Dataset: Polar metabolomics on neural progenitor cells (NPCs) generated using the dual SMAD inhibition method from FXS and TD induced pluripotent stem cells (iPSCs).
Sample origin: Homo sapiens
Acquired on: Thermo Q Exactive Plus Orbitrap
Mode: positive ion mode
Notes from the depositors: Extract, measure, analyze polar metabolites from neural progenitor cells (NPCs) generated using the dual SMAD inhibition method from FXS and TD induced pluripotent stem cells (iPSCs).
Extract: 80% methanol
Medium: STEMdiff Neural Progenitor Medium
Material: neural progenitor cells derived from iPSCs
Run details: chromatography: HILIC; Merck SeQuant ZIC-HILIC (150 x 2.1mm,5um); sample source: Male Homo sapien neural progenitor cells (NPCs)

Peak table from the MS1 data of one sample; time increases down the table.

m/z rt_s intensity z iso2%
169.086 559 4.7e4 - -
706.102 560 3.7e5 - -
353.114 560 2.1e5 - -
847.120 560 1.8e5 - -
187.071 560 1.7e5 - -
232.140 560 1.7e5 - -
349.054 560 9.4e4 - -
658.556 560 9.2e4 - -
111.044 560 6.2e4 - -
271.069 560 5.8e4 - -
647.566 562 9.3e4 - -
516.426 562 9.0e4 - -
527.525 562 8.5e4 - -
184.108 562 7.4e4 - -
251.070 562 5.6e4 - -
159.109 562 3.6e4 - -
469.106 563 5.3e5 1 -
589.029 563 5.2e5 - -
730.048 563 2.5e5 - -
611.011 563 1.4e5 - -
398.232 563 9.9e4 - -
105.104 563 8.4e4 - -
828.025 563 8.2e4 - -
422.978 564 3.2e5 - -
299.970 564 2.8e5 - -
687.006 564 2.1e5 - -
311.164 564 1.4e5 - -
643.964 564 1.2e5 - -
500.968 564 9.5e4 - -
168.042 564 8.0e4 - -
270.315 564 7.1e4 - -
302.999 564 5.7e4 - -
309.095 566 5.7e5 1 -
138.055 566 3.6e5 - -
310.087 566 2.6e5 - -
567.969 566 1.4e5 - -
532.187 566 1.3e5 - -
143.024 566 1.2e5 - -
97.029 566 9.4e4 - -
269.106 566 8.1e4 - -
205.004 566 6.5e4 - -
136.112 566 4.4e4 - -
379.936 567 4.6e5 - -
304.079 567 2.4e5 - -
524.926 567 2.2e5 - -
235.092 567 1.7e5 - -
457.926 567 1.5e5 - -
642.877 567 1.0e5 - -
88.040 567 7.5e4 - -
279.093 567 6.3e4 - -
172.146 567 5.6e4 - -
222.149 567 5.2e4 - -
251.165 567 4.6e4 - -
193.036 567 4.5e4 - -
178.071 569 9.6e4 - -
145.019 569 9.5e4 - -
562.911 569 8.7e4 - -
286.068 569 8.2e4 - -
238.180 569 7.3e4 - -
167.082 569 6.6e4 - -
174.149 569 5.7e4 - -
223.173 569 5.6e4 - -
532.439 569 4.2e4 - -
140.011 570 3.3e5 - -
599.835 570 2.8e5 - -
357.934 570 2.7e5 1 20
519.869 570 2.1e5 - -
134.045 570 1.7e5 - -
221.077 570 1.3e5 - -
679.801 570 8.9e4 - -
402.055 570 8.0e4 - -
373.911 570 7.7e4 - -
400.900 570 7.5e4 - -
259.957 570 4.4e4 - -
236.164 570 3.9e4 - -
481.884 572 4.3e5 - -
263.123 572 3.8e5 - -
288.084 572 1.2e5 - -
217.082 572 1.0e5 - -
395.876 572 8.0e4 - -
148.097 572 7.7e4 - -
621.817 572 6.5e4 - -
194.154 572 6.1e4 - -
196.961 572 5.8e4 - -
433.887 573 3.6e5 - -
414.884 573 3.2e5 1 -
106.050 573 2.3e5 - -
556.793 573 2.0e5 - -
248.087 573 1.9e5 - -
653.786 573 1.1e5 - -
283.019 573 9.3e4 - -
239.069 573 8.2e4 - -
636.759 573 8.0e4 - -
145.050 573 7.3e4 - -
454.816 573 7.1e4 - -
305.109 573 6.2e4 - -
188.092 573 5.9e4 - -
107.071 573 5.9e4 - -
260.053 573 5.5e4 - -
199.169 573 4.7e4 - -
